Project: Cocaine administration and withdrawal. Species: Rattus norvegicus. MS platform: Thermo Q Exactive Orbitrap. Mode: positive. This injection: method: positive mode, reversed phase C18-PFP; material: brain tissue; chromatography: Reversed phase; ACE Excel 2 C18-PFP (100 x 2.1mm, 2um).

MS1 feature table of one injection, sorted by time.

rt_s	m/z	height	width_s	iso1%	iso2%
177	587.8	3.3e4	8	-	-
177	717.8	3.1e4	4	-	-
177	838.5	3.0e4	12	-	-
177	854.1	2.8e4	6	-	-
177	623.1	2.8e4	3	-	-
177	763.6	2.8e4	3	-	-
177	526.4	2.8e4	3	-	-
177	263.2	2.7e4	2	-	-
177	913.3	2.7e4	6	-	-
177	803.0	2.7e4	12	-	-
177	651.5	7.1e4	3	-	-
177	845.7	7.0e4	2	-	-
177	879.2	5.4e4	6	-	-
177	604.2	4.1e4	3	-	-
177	699.5	3.7e4	6	-	-
177	872.3	3.4e4	3	-	-
177	732.1	3.3e4	4	-	-
177	677.4	3.0e4	9	-	-
177	661.1	3.0e4	6	-	-
177	481.2	2.9e4	2	-	-
177	737.9	2.8e4	5	-	-
178	645.3	8.5e4	3	38	-
178	623.8	6.0e4	5	59	-
178	605.6	5.4e4	4	-	-
178	843.5	4.7e4	3	-	-
178	644.5	4.6e4	4	-	-
178	696.1	4.2e4	4	-	-
178	444.8	3.9e4	3	-	-
178	611.1	3.8e4	2	-	-
178	491.3	3.8e4	3	53	-
178	917.4	3.8e4	2	-	-
178	914.7	3.5e4	10	-	-
178	626.7	3.3e4	3	64	-
178	716.7	3.1e4	3	-	-
178	660.1	2.9e4	4	-	-
178	831.8	2.9e4	4	-	-
178	850.6	8.1e4	4	80	-
178	809.2	5.6e4	5	-	-
178	815.7	4.7e4	4	-	-
178	688.6	4.5e4	7	-	-
178	127.2	3.3e4	94	-	-
178	131.2	3.2e4	12	-	-
178	582.4	3.0e4	3	-	-
178	97.9	7.5e4	100	-	-
178	632.7	6.8e4	3	-	-
178	679.1	6.3e4	3	-	-
178	637.8	5.5e4	6	-	-
178	722.3	5.0e4	4	-	-
178	723.5	4.9e4	3	-	-
178	842.8	4.4e4	4	-	-
178	630.6	4.3e4	5	-	-
178	721.5	4.1e4	2	-	-
178	687.2	3.8e4	5	-	-
178	658.9	3.7e4	4	-	-
178	927.4	3.6e4	6	-	-
178	870.3	3.4e4	6	-	-
178	94.4	3.1e4	9	-	-
178	921.8	2.7e4	4	-	-
178	643.4	2.7e4	7	-	-
179	204.3	5.9e4	5	-	-
179	633.7	5.2e4	5	-	-
179	816.9	5.1e4	5	-	-
179	695.8	4.2e4	3	-	-
179	162.1	3.9e4	14	-	-
179	243.2	3.8e4	2	-	-
179	668.4	3.4e4	2	-	-
179	889.5	3.4e4	4	-	-
179	888.4	2.8e4	6	-	-
179	531.9	1.2e5	2	-	-
179	813.0	9.1e4	2	-	-
179	799.3	7.0e4	4	-	-
179	795.9	5.7e4	3	-	-
179	660.6	4.0e4	3	-	-
179	710.6	3.8e4	3	-	-
179	700.4	3.7e4	5	-	-
179	852.7	3.4e4	4	-	-
179	635.7	3.1e4	2	-	-
179	753.6	3.0e4	6	-	-
179	880.6	3.0e4	3	-	-
179	776.6	2.7e4	3	-	-
180	811.6	8.9e4	3	-	-
180	279.1	8.3e4	3	-	-
180	801.0	6.9e4	4	-	-
180	597.9	6.8e4	3	-	-
180	607.4	6.5e4	4	-	-
180	827.2	6.3e4	2	-	-
180	583.5	6.1e4	2	-	-
180	841.4	5.6e4	3	-	-
180	280.2	5.5e4	2	27	-
180	674.3	4.7e4	6	-	-
180	697.0	4.3e4	9	-	-
180	559.4	4.1e4	3	-	-
180	808.4	3.7e4	4	-	-
180	899.2	3.7e4	7	67	-
180	608.7	7.0e4	4	-	-
180	729.7	7.0e4	2	-	-
180	611.3	5.5e4	3	-	-
180	637.2	5.4e4	5	-	-
180	909.3	5.2e4	2	-	-
180	684.8	5.1e4	5	-	-
180	749.5	4.7e4	2	-	-
180	606.7	4.6e4	3	-	-
180	648.9	4.2e4	4	-	-
180	598.5	3.9e4	4	-	-
180	634.2	3.7e4	4	-	-
180	631.6	3.4e4	3	-	-
180	848.7	3.1e4	6	-	-
180	859.5	3.0e4	6	-	-
180	837.5	2.7e4	4	-	-
180	729.0	1.2e5	3	-	-
180	237.2	1.1e5	2	22	-
180	627.5	5.8e4	2	-	-
180	602.0	5.5e4	2	-	-
180	709.9	5.4e4	4	-	-
180	632.4	4.8e4	8	-	-
180	908.5	3.9e4	2	-	-
180	804.8	3.9e4	2	-	-
180	689.6	3.5e4	4	-	-
180	317.2	3.5e4	2	-	-
180	681.6	3.4e4	3	-	-
180	835.4	3.2e4	4	61	-
180	822.1	3.2e4	5	-	-
180	588.1	3.1e4	4	-	-
180	864.5	3.0e4	3	-	-
180	568.9	2.9e4	6	-	-
181	787.0	1.1e5	4	-	-
181	346.2	7.8e4	2	-	-
181	628.6	5.7e4	2	-	-
181	347.2	5.7e4	2	-	-
181	783.7	4.8e4	3	-	-
181	796.6	4.1e4	2	-	-
181	225.3	3.7e4	2	-	-
181	666.8	3.7e4	4	-	-
181	359.2	3.4e4	2	-	-
181	823.9	3.0e4	2	-	-
181	184.3	2.8e4	4	-	-
181	462.3	2.8e4	2	-	-
181	206.9	2.7e4	11	-	-
181	271.2	2.7e4	2	-	-
181	743.2	9.4e4	4	-	-
181	792.9	6.8e4	4	-	-
181	685.3	4.9e4	7	46	-
181	740.1	4.6e4	2	41	-
181	194.5	4.3e4	4	-	-
181	694.8	3.5e4	3	-	-
181	554.3	3.5e4	1	-	-
181	736.9	3.1e4	10	-	-
181	884.7	2.8e4	3	-	-
182	603.7	9.5e4	3	34	-
182	673.4	8.9e4	3	-	-
182	703.3	4.3e4	4	-	-
182	576.4	3.5e4	3	-	-
182	779.1	2.8e4	3	-	-
182	834.0	2.8e4	8	-	-
182	795.0	7.7e4	4	-	-
182	713.4	7.1e4	3	66	-
182	692.4	6.0e4	5	-	-
182	211.1	5.9e4	8	-	-
182	707.6	5.3e4	3	-	-
182	769.2	4.9e4	4	-	-
182	358.3	4.9e4	2	-	-
182	695.2	4.6e4	4	-	-
182	897.3	4.0e4	4	85	-
182	726.2	3.9e4	5	-	-
182	574.0	3.8e4	2	-	-
182	690.1	3.2e4	7	-	-
182	845.3	3.1e4	3	-	-
182	965.0	2.7e4	9	-	-
182	766.8	1.0e5	2	-	-
182	854.6	6.3e4	4	-	-
182	757.2	3.7e4	4	-	-
182	547.4	3.4e4	2	-	-
182	209.1	3.3e4	28	-	-
182	566.3	2.7e4	4	-	-
183	548.4	1.1e5	2	21	-
183	778.1	7.2e4	4	-	-
183	332.3	5.8e4	2	-	-
183	931.5	5.0e4	7	-	-
183	550.4	4.2e4	2	-	-
183	832.8	4.1e4	6	-	-
183	681.0	3.4e4	4	-	-
183	628.1	3.0e4	3	-	-
183	646.4	2.8e4	5	-	-
183	575.2	2.7e4	2	-	-
183	719.6	9.1e4	2	-	-
183	735.4	5.1e4	5	-	-
183	775.5	4.7e4	5	-	-
183	689.3	3.2e4	2	-	-
183	806.1	3.1e4	13	-	-
183	264.2	2.8e4	2	-	-
184	784.2	5.7e4	5	-	-
184	649.4	5.3e4	5	-	-
184	578.6	5.2e4	3	-	-
184	802.3	4.5e4	3	-	-
184	780.9	4.2e4	7	-	-
184	958.4	4.1e4	3	-	-
184	737.9	3.5e4	4	-	-
184	273.1	3.2e4	3	-	-
184	843.9	3.1e4	4	-	-
184	629.4	3.1e4	7	-	-
184	600.5	3.0e4	4	-	-
184	859.1	3.0e4	3	-	-
184	612.9	2.8e4	6	-	-
184	981.0	1.1e5	3	37	-
184	788.4	8.5e4	7	66	-
184	718.8	7.6e4	3	-	-
184	741.8	6.4e4	3	-	-
184	481.4	5.7e4	2	-	-
184	473.6	4.7e4	2	-	-
184	776.7	4.7e4	4	-	-
184	459.3	4.0e4	2	-	-
184	782.6	3.4e4	6	-	-
184	749.8	3.3e4	3	-	-
184	613.3	3.1e4	3	-	-
184	652.9	3.0e4	5	-	-
184	760.8	1.2e5	1	-	-
184	650.5	8.4e4	4	-	-
184	172.2	4.7e4	5	-	-
184	730.9	4.3e4	6	-	-
184	702.7	3.5e4	5	-	-
185	877.4	6.0e4	2	-	-
185	780.3	5.2e4	5	-	-
185	619.8	5.0e4	3	-	-
185	833.7	3.4e4	9	-	-
185	683.7	3.4e4	4	-	-
185	753.2	9.1e4	3	-	-
185	877.2	7.2e4	4	-	-
185	378.2	6.9e4	3	-	-
185	608.9	6.7e4	4	-	-
185	817.4	5.0e4	3	-	-
185	818.4	4.4e4	6	-	-
185	620.7	3.8e4	4	-	-
185	801.6	3.7e4	3	-	-
185	779.7	3.5e4	7	-	-
185	826.0	3.5e4	4	-	-
185	880.3	3.2e4	3	-	-
185	637.6	3.1e4	4	-	-
185	746.8	3.0e4	4	-	-
185	622.9	2.9e4	2	-	-
185	955.0	2.9e4	4	-	-
185	797.9	2.8e4	3	-	-
185	668.1	2.8e4	2	-	-
186	774.6	1.2e5	4	-	-
186	829.0	1.1e5	3	-	-
186	702.1	6.4e4	3	-	-
186	155.1	4.9e4	24	-	-
186	654.0	3.6e4	3	-	-
186	618.8	3.5e4	5	-	-
186	779.2	3.2e4	6	-	-
186	170.9	1.2e5	2	-	-
186	156.1	8.2e4	2	-	-
186	764.1	6.9e4	4	-	-
186	853.7	5.8e4	4	-	-
186	791.0	4.4e4	4	-	-
186	849.3	4.3e4	3	78	-
186	748.8	3.9e4	4	-	-
186	819.1	3.7e4	5	-	-
186	604.2	3.5e4	5	-	-
186	553.8	3.2e4	5	-	-
186	276.0	3.0e4	4	-	-
186	727.5	2.8e4	3	-	-
186	834.9	2.7e4	5	-	-
186	682.8	2.7e4	4	-	-
186	621.4	2.7e4	8	-	-
186	731.6	2.7e4	4	-	-
186	138.2	9.7e4	2	-	-
186	659.7	8.5e4	3	-	-
186	267.1	8.2e4	2	25	-
186	828.6	7.4e4	4	-	-
186	993.6	7.1e4	4	-	-
186	784.9	6.9e4	4	-	-
186	824.1	6.7e4	4	43	-
186	773.1	6.7e4	5	-	-
186	707.7	5.4e4	5	-	-
186	774.1	5.3e4	4	-	-
186	855.8	5.1e4	3	-	-
186	629.0	4.8e4	1	-	-
186	693.9	4.3e4	3	-	-
186	744.8	4.3e4	2	-	-
186	874.2	4.0e4	2	71	-
186	816.5	3.8e4	3	-	-
186	301.3	3.6e4	4	-	-
186	610.6	3.6e4	7	-	-
186	633.1	3.6e4	2	-	-
186	685.7	3.5e4	7	-	-
186	892.0	3.5e4	2	-	-
186	706.3	3.4e4	4	-	-
186	842.9	3.3e4	4	-	-
186	629.8	3.2e4	6	-	-
186	738.8	3.1e4	4	-	-
186	677.2	2.8e4	3	-	-
186	997.2	2.8e4	3	-	-
186	306.2	2.8e4	8	-	-
186	657.2	2.8e4	4	-	-
186	957.3	2.8e4	2	-	-
186	712.6	2.7e4	6	-	-
187	726.8	9.2e4	2	-	-
187	658.6	7.5e4	3	-	-
187	815.2	7.3e4	5	-	-
187	348.1	5.8e4	2	36	-
187	830.0	5.1e4	2	64	-
187	799.3	4.8e4	3	-	-
187	817.8	4.3e4	2	-	-
187	805.7	4.1e4	5	-	-
187	748.0	4.0e4	3	-	-
187	851.1	4.0e4	2	-	-
187	824.8	3.5e4	4	-	-
187	781.7	3.2e4	12	-	-
187	846.2	2.8e4	8	-	-
187	277.1	2.7e4	7	-	-
187	954.1	2.7e4	3	-	-
187	862.7	2.7e4	2	-	-
187	757.0	1.0e5	3	-	-
187	855.2	8.9e4	3	37	-
187	810.1	8.2e4	3	-	-
187	771.3	7.7e4	3	-	-
187	759.5	6.3e4	4	-	-
187	694.8	6.0e4	3	-	-
187	993.2	4.0e4	5	97	-
187	679.4	3.7e4	5	-	-
187	617.9	3.6e4	3	-	-
187	701.3	3.1e4	2	-	-
187	611.8	3.0e4	5	-	-
187	640.0	2.8e4	3	-	-
187	968.5	2.7e4	4	-	-
188	605.9	1.0e5	3	-	-
188	662.3	8.8e4	3	66	-
188	684.3	8.7e4	3	-	-
188	636.9	6.4e4	3	-	-
188	908.6	6.0e4	3	-	-
188	771.7	5.6e4	4	-	-
188	798.3	4.9e4	3	-	-
188	836.3	4.1e4	7	-	-
188	293.2	4.0e4	2	-	-
188	729.4	4.0e4	6	-	-
188	565.3	3.7e4	4	-	-
188	188.1	3.6e4	13	-	-
188	864.2	3.0e4	2	-	-
188	797.5	3.0e4	2	-	-
188	674.5	3.0e4	2	-	-
188	789.9	2.9e4	5	-	-
188	924.5	2.9e4	3	-	-
188	849.6	2.7e4	3	-	-
188	566.6	2.7e4	3	-	-
188	894.9	9.4e4	2	50	25
188	909.0	5.2e4	3	36	-
188	773.6	4.6e4	7	-	-
188	569.1	4.6e4	4	47	-
188	664.4	3.5e4	5	-	-
188	825.7	3.3e4	5	-	-
188	868.8	3.3e4	6	-	-
188	776.3	3.0e4	3	-	-
188	506.3	2.7e4	2	-	-
189	716.3	1.2e5	3	-	-
189	596.9	4.8e4	2	-	-
189	582.7	3.7e4	3	-	-
189	895.6	3.1e4	3	-	-
189	804.0	3.0e4	4	-	-
189	747.2	3.0e4	7	-	-
189	790.8	2.9e4	6	-	-
189	926.2	2.8e4	4	-	-
189	561.8	4.7e4	2	-	-
189	564.1	3.9e4	4	-	-
189	728.1	3.9e4	7	-	-
189	307.4	3.4e4	3	-	-
189	826.9	2.8e4	6	-	-
189	959.4	7.8e4	4	88	-
189	594.3	4.8e4	3	-	-
189	228.1	4.1e4	4	-	-
189	841.5	3.5e4	6	76	-
189	216.2	3.3e4	17	-	-
190	204.2	5.6e4	7	-	-
190	981.8	4.4e4	3	-	-
190	705.5	3.7e4	9	-	-
190	839.4	3.5e4	5	-	-
190	359.2	3.1e4	2	-	-
190	360.2	3.1e4	2	-	-
190	736.5	9.2e4	3	41	-
190	525.4	4.3e4	2	-	-
190	603.1	4.2e4	5	-	-
190	688.2	3.0e4	2	-	-
190	804.9	2.9e4	9	-	-
190	754.2	2.8e4	3	-	-
191	753.7	6.2e4	10	-	-
191	769.3	5.4e4	3	-	-
191	726.3	3.7e4	3	-	-
191	503.3	3.5e4	2	-	-
191	791.9	9.2e4	2	37	-
191	815.5	7.4e4	2	-	-
191	583.1	4.4e4	3	-	-
191	361.2	3.4e4	3	-	-
192	195.1	9.1e4	20	-	-
192	174.2	6.3e4	3	-	-
192	587.7	5.3e4	3	-	-
192	764.4	4.8e4	3	-	-
192	378.0	4.0e4	2	36	-
192	362.2	3.4e4	2	-	-
192	159.1	3.2e4	19	-	-
192	853.7	3.1e4	3	-	-
192	863.1	3.1e4	2	-	-
